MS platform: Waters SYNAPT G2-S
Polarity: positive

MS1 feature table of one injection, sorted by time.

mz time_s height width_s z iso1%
609.589 846 8.6e3 15 - -
644.632 846 8.1e3 10 - -
755.741 846 8.1e3 88 - -
407.377 846 7.2e3 11 - -
809.766 846 7.0e3 15 - -
548.503 846 6.8e3 80 - -
519.531 846 6.6e3 19 - -
980.913 846 6.2e3 7 - -
769.761 847 1.0e4 161 - -
832.778 847 9.6e3 18 - -
495.526 847 9.5e3 68 - -
784.749 847 7.9e3 74 - -
645.636 847 7.7e3 32 - -
723.668 847 6.3e3 24 - -
734.720 849 1.1e4 184 - -
451.414 849 1.0e4 223 - -
907.903 849 9.6e3 68 - -
585.562 849 9.4e3 47 - -
927.862 849 8.6e3 20 - -
579.643 849 8.2e3 60 - -
924.908 849 7.1e3 20 - -
835.751 850 1.0e4 111 - -
665.572 850 9.4e3 19 - -
847.755 850 9.4e3 17 - -
996.904 850 8.8e3 6 - -
620.557 850 8.6e3 15 - -
905.886 850 8.3e3 36 - -
771.776 850 8.1e3 54 - -
742.734 850 8.1e3 77 - -
837.769 850 8.0e3 62 - -
801.796 850 7.8e3 52 - -
911.935 850 7.4e3 16 - -
757.661 851 1.1e4 21 - -
969.878 851 1.1e4 18 - -
976.936 851 1.1e4 40 - -
699.738 851 1.1e4 60 - -
601.599 851 1.1e4 202 - -
939.902 851 1.0e4 171 - -
645.671 851 9.7e3 104 - -
790.758 851 9.7e3 139 - -
843.819 851 9.4e3 68 - -
921.888 851 9.2e3 56 - -
927.935 851 8.7e3 52 - -
915.896 851 8.0e3 25 - -
700.667 851 7.6e3 19 - -
732.700 851 7.0e3 32 - -
725.685 851 6.6e3 39 - -
643.657 852 1.0e4 159 - -
677.576 852 1.0e4 15 - -
763.672 852 1.0e4 49 - -
801.705 852 1.0e4 18 - -
670.585 852 1.0e4 31 - -
885.784 852 9.8e3 11 - -
821.732 852 8.6e3 31 - -
551.601 852 8.0e3 69 - -
845.740 852 7.6e3 15 - -
757.757 852 7.5e3 65 - -
899.896 852 7.4e3 26 - -
797.763 853 1.1e4 169 - -
823.787 853 1.0e4 179 - -
788.780 853 1.0e4 113 - -
989.905 853 9.5e3 32 - -
643.620 853 8.5e3 56 - -
828.785 853 8.4e3 43 - -
698.651 853 8.3e3 109 - -
1043.979 853 8.0e3 5 - -
687.658 853 8.0e3 82 - -
438.435 853 7.1e3 49 - -
858.804 854 1.1e4 39 - -
903.857 854 1.1e4 35 - -
751.670 854 9.3e3 26 - -
791.716 854 8.3e3 11 - -
687.694 854 8.2e3 91 - -
775.771 854 8.1e3 48 - -
820.771 854 7.3e3 7 - -
733.713 855 1.0e4 173 - -
749.654 855 1.0e4 23 - -
887.815 855 1.0e4 15 - -
915.806 855 1.0e4 11 - -
707.727 855 1.0e4 101 - -
871.820 855 1.0e4 36 - -
656.712 855 9.7e3 41 - -
862.781 855 9.5e3 9 - -
871.766 855 9.5e3 17 - -
953.886 855 9.5e3 48 - -
522.479 855 8.9e3 202 - -
800.784 855 8.5e3 88 - -
704.603 855 8.5e3 9 - -
902.842 855 8.2e3 31 - -
780.714 855 7.3e3 12 - -
787.702 855 7.2e3 9 - -
625.568 855 6.9e3 59 - -
751.730 856 1.0e4 22 - -
575.478 856 9.4e3 18 - -
885.840 856 9.4e3 31 - -
685.678 856 9.3e3 136 - -
660.657 856 9.0e3 150 - -
827.819 856 8.8e3 70 - -
747.638 856 8.8e3 15 - -
543.503 856 8.1e3 21 - -
809.802 856 7.9e3 53 - -
980.914 856 7.1e3 22 - -
646.579 857 1.1e4 28 - -
729.624 857 1.0e4 8 - -
814.766 857 9.8e3 58 - -
739.667 857 8.3e3 25 - -
748.696 857 7.5e3 28 - -
857.745 858 1.1e4 45 - -
793.729 858 1.0e4 37 - -
842.767 858 1.0e4 84 - -
900.823 858 9.5e3 19 - -
853.767 858 7.5e3 16 - -
917.821 859 1.1e4 12 - -
817.795 859 1.1e4 47 - -
911.820 859 1.0e4 4 - -
729.680 859 9.5e3 172 - -
956.904 859 9.2e3 41 - -
823.749 859 8.9e3 74 - -
839.743 859 8.9e3 10 - -
800.746 859 8.3e3 158 - -
755.666 859 8.1e3 38 - -
742.734 859 8.1e3 6 - -
612.590 859 7.8e3 56 - -
719.655 859 7.8e3 17 - -
937.887 859 7.4e3 44 - -
884.828 859 7.3e3 19 - -
721.653 861 9.2e3 11 - -
765.730 861 9.2e3 24 - -
728.706 861 9.0e3 107 - -
679.628 861 8.8e3 13 - -
791.734 861 7.9e3 12 - -
761.024 861 7.8e3 41 - -
913.880 861 7.7e3 27 - -
749.709 861 7.1e3 11 - -
755.703 861 7.0e3 17 - -
774.759 862 1.1e4 54 - -
961.949 862 1.0e4 28 - -
847.810 862 9.9e3 36 - -
749.745 862 9.7e3 52 - -
677.605 862 9.4e3 7 - -
797.725 862 8.8e3 190 - -
667.588 862 8.2e3 18 - -
281.204 862 7.6e3 13 - -
887.858 862 7.5e3 30 - -
1041.962 862 7.5e3 12 - -
834.795 862 7.4e3 11 - -
870.808 862 6.6e3 12 - -
846.799 863 1.1e4 89 - -
688.626 863 1.1e4 18 - -
723.667 863 7.6e3 22 - -
437.396 863 6.6e3 16 - -
967.940 864 8.1e3 23 - -
495.453 864 8.0e3 22 - -
774.720 864 7.0e3 7 - -
730.721 865 9.4e3 49 - -
960.936 865 8.7e3 27 - -
684.673 865 8.0e3 42 - -
786.723 865 8.0e3 16 - -
821.771 865 7.9e3 7 - -
874.801 865 7.6e3 10 - -
969.956 865 6.6e3 10 - -
605.555 865 6.3e3 14 - -
551.529 865 6.2e3 5 - -
261.246 865 5.7e3 13 - -
651.590 866 1.1e4 39 - -
829.799 866 1.0e4 55 - -
735.669 866 7.1e3 15 - -
771.775 866 6.0e3 5 - -
328.306 866 5.6e3 11 - -
673.599 867 1.1e4 29 - -
760.705 867 9.9e3 22 - -
895.827 867 9.4e3 20 - -
686.681 867 7.6e3 4 - -
847.762 867 6.9e3 9 - -
700.665 868 7.1e3 10 - -
820.779 869 8.4e3 15 - -
335.301 870 9.9e3 191 - -
504.463 870 7.5e3 20 - -
633.762 871 5.8e3 7 - -
659.585 871 5.2e3 8 - -
689.568 874 1.1e4 5 - -
115.959 874 1.1e4 5 - -
665.563 874 9.7e3 5 - -
489.477 874 9.6e3 25 - -
413.282 874 6.8e3 5 - -
783.704 874 6.2e3 10 - -
229.197 874 5.9e3 10 - -
265.278 875 8.4e3 5 - -
709.601 875 8.2e3 5 - -
519.430 875 7.7e3 25 - -
693.607 877 1.1e4 13 - -
735.625 877 8.1e3 5 - -
781.160 880 1.1e4 6 - -
760.514 880 9.9e3 6 - -
780.758 882 9.7e3 13 - -
764.760 882 6.5e3 9 - -
477.436 884 3.3e3 8 - -
505.474 884 2.9e3 10 - -
504.462 884 2.7e3 8 - -
933.681 884 2.1e3 10 - -
